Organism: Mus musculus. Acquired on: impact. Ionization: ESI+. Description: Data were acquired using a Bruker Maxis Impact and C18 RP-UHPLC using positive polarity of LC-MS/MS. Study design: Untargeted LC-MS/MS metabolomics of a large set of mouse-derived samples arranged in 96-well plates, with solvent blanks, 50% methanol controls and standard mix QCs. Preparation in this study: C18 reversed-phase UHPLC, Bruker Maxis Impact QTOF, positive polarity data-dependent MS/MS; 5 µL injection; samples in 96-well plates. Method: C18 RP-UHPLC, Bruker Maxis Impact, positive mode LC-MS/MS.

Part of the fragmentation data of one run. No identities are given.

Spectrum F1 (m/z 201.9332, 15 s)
strong (>30%): 85.029
medium (5-30%): 138.964 144.102 145.046 163.967 181.982
weak (<5%): 199.985

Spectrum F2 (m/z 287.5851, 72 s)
strong (>30%): 120.080
medium (5-30%): 76.022 110.073 116.015 142.032 144.014 162.018 179.046
weak (<5%): 86.099 166.085 245.061

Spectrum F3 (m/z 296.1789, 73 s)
strong (>30%): 136.076
medium (5-30%): 70.066 84.046 84.080 86.098 91.056 119.048 129.102 130.086 137.077 147.113 244.166
weak (<5%): 107.051 245.169

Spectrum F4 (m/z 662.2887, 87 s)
strong (>30%): 287.134
medium (5-30%): 120.080 155.081 190.082 212.104 216.096 234.125 245.093 262.118 263.121 288.139 342.116 359.137 367.122 376.165 384.155 401.178 402.181 426.187 622.028 646.259 662.287

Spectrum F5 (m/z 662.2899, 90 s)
strong (>30%): 262.119 287.135
medium (5-30%): 120.082 155.079 190.077 212.103 234.123 235.126 245.093 261.130 270.114 275.118 288.137 367.123 376.161 377.163 401.179 559.215 622.029 645.261 662.286
weak (<5%): 263.121

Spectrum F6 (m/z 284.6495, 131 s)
strong (>30%): 110.071
medium (5-30%): 86.096 113.106 116.070 130.064 132.080 136.083 142.066 148.085 156.075 159.090 166.061 170.061 181.108 191.091 192.075 209.101 235.119

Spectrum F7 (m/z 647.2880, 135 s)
strong (>30%): 227.102 344.181
medium (5-30%): 102.054 157.059 199.107 209.092 228.105 229.118 247.127 286.103 326.171 345.184
weak (<5%): 175.072 181.098 304.114

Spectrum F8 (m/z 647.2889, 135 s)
strong (>30%): 227.103 344.182
medium (5-30%): 102.055 157.060 199.107 229.117 247.128 286.102 326.174 345.184 647.289
weak (<5%): 147.078 209.088 245.113 304.115

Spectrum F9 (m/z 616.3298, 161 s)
strong (>30%): 169.099 345.177
medium (5-30%): 86.098 110.071 129.102 141.102 147.075 159.077 226.118 228.135 272.158 327.167 338.204 346.184 393.969 413.979 455.989 475.996 477.993 540.007 558.023 616.331

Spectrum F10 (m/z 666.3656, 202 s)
strong (>30%): 129.104 215.142 233.152 268.133 417.240
medium (5-30%): 86.098 101.073 132.103 157.100 167.083 185.094 189.090 243.136 286.144 320.186 372.183 381.217 414.204 418.244 432.214 527.292 545.301

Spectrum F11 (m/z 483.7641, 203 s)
strong (>30%): 120.082 129.104 166.088
medium (5-30%): 70.068 72.083 84.083 86.098 103.056 110.073 121.085 128.109 136.076 159.080 167.120 173.130 186.126 197.105 207.115 217.138 226.120 239.153 428.305

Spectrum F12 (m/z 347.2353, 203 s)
strong (>30%): 84.082 129.103 136.078 253.169
medium (5-30%): 70.067 84.047 86.099 110.070 112.089 115.088 120.083 130.107 132.104 138.130 183.154 185.107 193.135 197.131 210.160 225.171 254.173 270.198

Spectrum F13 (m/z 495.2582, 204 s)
strong (>30%): 86.099 120.083 129.105 136.078 166.090 171.080 173.133 181.065 189.092 199.077 217.087 279.176 312.162
medium (5-30%): 84.083 102.058 110.075 126.058 143.122 153.070 159.094 167.093 201.126

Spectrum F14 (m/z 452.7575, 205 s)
strong (>30%): 110.074 120.084 129.106 136.079
medium (5-30%): 84.047 84.084 86.099 119.053 130.066 133.035 137.080 150.062 159.094 167.087 183.153 185.096 195.092 207.119 226.161 233.103 342.163 407.238

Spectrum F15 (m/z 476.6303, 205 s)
strong (>30%): 86.099 110.074 120.084 129.105 136.079 165.058 183.154
medium (5-30%): 70.068 72.084 84.046 84.084 101.075 104.055 159.096 166.063 182.085 186.128 187.116 211.149 216.138 298.185 397.250

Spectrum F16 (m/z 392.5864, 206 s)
strong (>30%): 86.098 110.073 237.138
medium (5-30%): 112.089 113.073 115.089 129.104 166.063 183.114 199.184 200.142 207.090 209.143 220.111 235.085 252.112 254.164 338.187 347.186 350.223 372.232 373.227

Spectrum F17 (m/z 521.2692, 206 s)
strong (>30%): 129.104 136.077 159.094 182.131 183.115 200.142
medium (5-30%): 86.098 120.082 138.093 155.119 160.098 169.135 170.063 186.126 196.111 197.131 210.127 283.144 294.186 322.160 351.207 465.252

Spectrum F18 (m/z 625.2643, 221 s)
strong (>30%): 622.030
medium (5-30%): 159.092 477.991 540.007 623.033
weak (<5%): 558.018

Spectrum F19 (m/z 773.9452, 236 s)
strong (>30%): 462.268 480.278 481.281
medium (5-30%): 126.022 337.253 338.257 355.264 463.271 482.279 498.289
weak (<5%): 319.242 356.267 464.269

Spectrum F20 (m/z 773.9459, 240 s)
strong (>30%): 462.268 480.279 481.282
medium (5-30%): 126.022 337.253 355.263 463.271 482.280 498.290
weak (<5%): 319.242 338.256 464.269

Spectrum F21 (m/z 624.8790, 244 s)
strong (>30%): 622.030
medium (5-30%): 540.007 623.033
weak (<5%): 477.990 558.018

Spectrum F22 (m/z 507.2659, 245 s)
strong (>30%): 153.102 180.102 201.106 229.101 274.144
medium (5-30%): 120.081 158.099 168.102 202.109 203.120 214.122 230.104 231.114 272.130 275.175 279.173 293.186 328.168 339.201 399.230 400.230 505.268

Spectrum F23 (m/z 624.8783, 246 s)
strong (>30%): 622.030
medium (5-30%): 540.007 623.033
weak (<5%): 477.990

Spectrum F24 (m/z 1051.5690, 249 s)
strong (>30%): 391.199
medium (5-30%): 185.165 213.160 226.119 294.146 312.229 374.172 392.202 425.314 457.231 538.268 554.357 669.383 832.424 1051.572
weak (<5%): 198.124 313.233 539.270 833.427 1042.560

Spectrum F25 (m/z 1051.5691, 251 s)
strong (>30%): 391.199 518.255
medium (5-30%): 185.164 213.159 226.118 312.230 374.170 392.200 457.235 496.274 519.254 536.269 537.268 538.270 669.388 832.424 997.501 998.503 1029.484 1030.492 1031.482 1051.567

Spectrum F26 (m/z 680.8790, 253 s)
strong (>30%): 229.155
medium (5-30%): 110.071 159.090 189.087 217.082 230.158 672.322
weak (<5%): 171.075 251.150 494.240 559.239 607.319

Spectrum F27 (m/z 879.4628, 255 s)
strong (>30%): 525.235 526.238
medium (5-30%): 101.071 199.180 217.134 227.176 245.128 263.103 281.113 355.235 360.156 428.183 471.188 527.241 635.284 653.294 879.463
weak (<5%): 120.080 636.282 654.296 714.383

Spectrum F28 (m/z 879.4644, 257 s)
strong (>30%): 525.236 526.239
medium (5-30%): 101.071 199.182 217.133 227.175 242.149 245.129 263.103 281.113 355.234 360.156 361.158 428.185 471.187 527.240 635.283 636.285 653.297 654.298 879.462
weak (<5%): 246.134

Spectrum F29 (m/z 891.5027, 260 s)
strong (>30%): 136.076 181.098 292.129 342.240 421.172 464.287 891.503
medium (5-30%): 169.133 183.149 197.129 211.146 258.108 275.103 293.133 310.214 392.183 422.177 462.266 617.287 681.424 681.919 730.381

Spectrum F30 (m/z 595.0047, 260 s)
strong (>30%): 572.259 573.263
medium (5-30%): 554.246 555.251 574.257
weak (<5%): 136.076
